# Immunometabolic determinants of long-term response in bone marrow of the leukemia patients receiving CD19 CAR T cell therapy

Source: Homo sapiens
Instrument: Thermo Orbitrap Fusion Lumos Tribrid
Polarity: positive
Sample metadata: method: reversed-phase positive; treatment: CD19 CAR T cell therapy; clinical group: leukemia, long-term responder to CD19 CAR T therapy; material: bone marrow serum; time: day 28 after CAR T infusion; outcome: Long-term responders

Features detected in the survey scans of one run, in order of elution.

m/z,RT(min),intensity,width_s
262.238,7.90,3.5e6,2
869.146,7.90,3.2e6,2
1073.048,7.90,3.2e6,2
1091.182,7.90,3.0e6,6
1226.193,7.90,2.2e6,4
1431.060,7.90,1.9e6,2
1091.055,7.91,3.8e6,3
271.172,7.95,1.1e6,7
1224.061,7.95,8.3e5,5
167.013,7.95,6.1e5,6
1083.062,7.96,2.4e6,3
1082.686,7.96,1.8e6,3
478.197,7.96,1.7e6,4
1218.916,7.96,1.5e6,4
1097.177,7.96,1.5e6,5
169.977,7.96,1.1e6,7
269.157,7.96,1.1e6,7
311.165,7.96,6.2e5,6
1067.055,7.97,4.6e6,3
1219.204,7.97,3.5e6,3
1219.348,7.97,3.4e6,3
1219.489,7.97,2.9e6,3
1254.063,7.97,2.8e6,2
1253.918,7.97,2.6e6,2
1219.777,7.97,2.4e6,4
1219.062,7.97,2.4e6,3
1082.934,7.97,2.3e6,6
1066.680,7.97,2.2e6,3
1081.173,7.97,1.8e6,3
1237.640,7.97,1.7e6,3
162.998,7.97,1.5e6,8
1067.433,7.97,1.4e6,3
1237.356,7.97,1.4e6,2
1253.777,7.97,1.3e6,3
123.080,7.97,1.2e6,7
139.988,7.97,1.1e6,7
1081.548,7.97,1.1e6,3
130.008,7.97,6.4e5,6
1066.930,7.98,3.5e6,5
314.233,7.98,3.4e6,2
1235.770,7.98,2.4e6,2
1235.625,7.98,2.4e6,2
1066.805,7.98,2.2e6,3
1204.770,7.98,2.1e6,2
1205.054,7.98,1.8e6,3
1254.204,7.98,1.7e6,2
1235.479,7.98,1.5e6,3
1082.811,7.98,1.3e6,3
1235.196,7.98,1.2e6,4
1097.057,7.98,1.1e6,5
145.035,7.98,1.1e6,7
1204.909,7.98,9.6e5,3
1054.299,8.00,2.1e6,3
216.196,8.00,1.5e6,2
113.964,8.00,1.3e6,8
560.401,8.00,8.3e5,3
137.987,8.00,7.6e5,5
190.993,8.00,1.8e6,8
497.343,8.00,1.5e6,7
128.951,8.00,1.1e6,7
125.986,8.00,1.0e6,7
464.283,8.00,9.6e5,6
311.147,8.00,8.5e5,5
123.040,8.00,6.3e5,3
111.020,8.01,1.7e6,8
257.193,8.01,1.6e6,8
186.956,8.01,1.4e6,7
139.982,8.01,1.3e6,8
100.510,8.01,9.1e5,5
100.011,8.01,8.1e5,5
112.018,8.01,7.2e5,5
255.178,8.03,2.1e6,8
604.427,8.03,8.1e5,3
1159.261,8.06,5.2e6,3
1327.988,8.06,5.0e6,3
1242.783,8.06,4.4e6,5
1086.933,8.06,4.0e6,3
1438.989,8.06,3.7e6,5
1337.840,8.06,2.4e6,4
966.442,8.07,5.1e6,5
1318.293,8.07,4.8e6,2
1078.244,8.07,4.8e6,5
1072.991,8.07,4.7e6,5
959.159,8.07,4.7e6,5
1081.618,8.07,4.0e6,5
909.102,8.07,3.8e6,5
1438.824,8.07,3.7e6,6
1078.804,8.07,3.7e6,6
1153.791,8.07,3.6e6,4
1318.448,8.07,3.6e6,4
1224.488,8.07,3.6e6,6
1015.403,8.07,2.9e6,3
1147.122,8.07,2.2e6,5
1449.329,8.08,5.3e6,5
1002.106,8.08,5.3e6,3
1216.700,8.08,5.3e6,4
1150.653,8.08,5.2e6,5
1016.113,8.08,5.0e6,5
1086.809,8.08,4.8e6,2
1016.054,8.08,4.8e6,4
1226.202,8.08,4.7e6,3
1217.056,8.08,4.7e6,3
1430.232,8.08,4.6e6,3
952.160,8.08,4.6e6,3
953.602,8.08,4.5e6,4
1242.639,8.08,4.5e6,5
1427.731,8.08,4.3e6,4
1233.635,8.08,4.3e6,3
1328.223,8.08,4.2e6,5
1071.679,8.08,4.2e6,3
1428.151,8.08,4.1e6,4
946.824,8.08,3.8e6,4
1016.171,8.08,3.8e6,3
1226.275,8.08,3.6e6,3
1232.846,8.08,3.5e6,6
1153.662,8.08,3.5e6,6
1328.378,8.08,3.4e6,3
1338.072,8.08,3.3e6,4
966.722,8.08,3.1e6,6
1440.152,8.08,2.3e6,5
1318.216,8.09,5.3e6,4
1009.933,8.09,5.3e6,5
1216.770,8.09,5.0e6,4
1071.554,8.09,4.3e6,3
908.996,8.09,4.2e6,4
1009.992,8.09,4.1e6,6
1071.616,8.09,3.7e6,6
777.695,8.09,3.7e6,2
1419.481,8.09,2.9e6,3
1135.988,8.09,2.4e6,5
1438.656,8.10,5.3e6,4
1216.625,8.10,5.0e6,5
1002.223,8.10,4.7e6,4
1142.789,8.10,4.5e6,5
1317.984,8.10,4.4e6,3
1070.863,8.10,4.3e6,4
1226.061,8.10,4.3e6,5
1065.051,8.10,3.9e6,7
1149.857,8.10,3.3e6,4
1225.845,8.10,2.7e6,7
1223.988,8.11,5.4e6,5
1065.176,8.11,5.2e6,4
1151.595,8.13,3.2e6,3
1241.992,8.13,2.5e6,4
1328.299,8.13,2.5e6,3
1152.392,8.13,2.1e6,3
1156.665,8.13,1.7e6,3
966.386,8.15,1.9e6,4
162.998,8.15,1.3e6,34
139.075,8.16,4.5e6,5
1318.139,8.16,1.5e6,5
235.181,8.17,3.6e6,78
1338.152,8.18,1.0e6,4
334.186,8.18,9.0e5,6
952.214,8.18,8.3e5,3
269.157,8.18,6.9e5,3
1008.227,8.19,2.5e6,3
1428.069,8.19,1.2e6,5
244.191,8.20,3.8e6,2
1008.107,8.20,1.1e6,4
126.136,8.20,9.1e5,95
1216.625,8.22,6.9e5,4
1233.207,8.23,2.7e6,2
1072.928,8.23,1.3e6,5
169.977,8.23,1.3e6,58
1337.841,8.23,9.8e5,5
139.982,8.23,9.8e5,23
1233.494,8.24,1.7e6,4
357.279,8.24,1.0e6,3
113.964,8.25,1.5e6,66
195.138,8.25,6.3e5,20
662.469,8.26,6.7e5,4
1144.322,8.27,1.1e6,7
214.253,8.28,1.1e6,4
706.495,8.28,6.7e5,6
1438.653,8.29,1.4e6,3
1135.988,8.29,9.0e5,3
284.961,8.30,1.5e6,3
286.958,8.30,1.5e6,3
1327.834,8.30,1.2e6,5
1224.200,8.30,7.2e5,7
1224.273,8.30,7.0e5,4
412.285,8.31,1.7e6,2
186.956,8.31,1.6e6,60
214.180,8.31,1.4e6,4
750.521,8.31,7.6e5,4
1097.625,8.31,6.4e5,4
297.186,8.31,6.4e5,37
199.169,8.32,6.3e5,42
342.264,8.32,5.1e6,2
339.268,8.32,2.9e6,2
472.303,8.32,2.5e6,2
1216.768,8.32,8.1e5,4
1135.719,8.32,7.9e5,5
1438.821,8.32,7.2e5,6
230.248,8.34,3.0e6,2
181.086,8.36,2.8e6,2
167.013,8.36,7.4e5,68
1079.432,8.37,7.8e5,7
1233.347,8.37,7.7e5,5
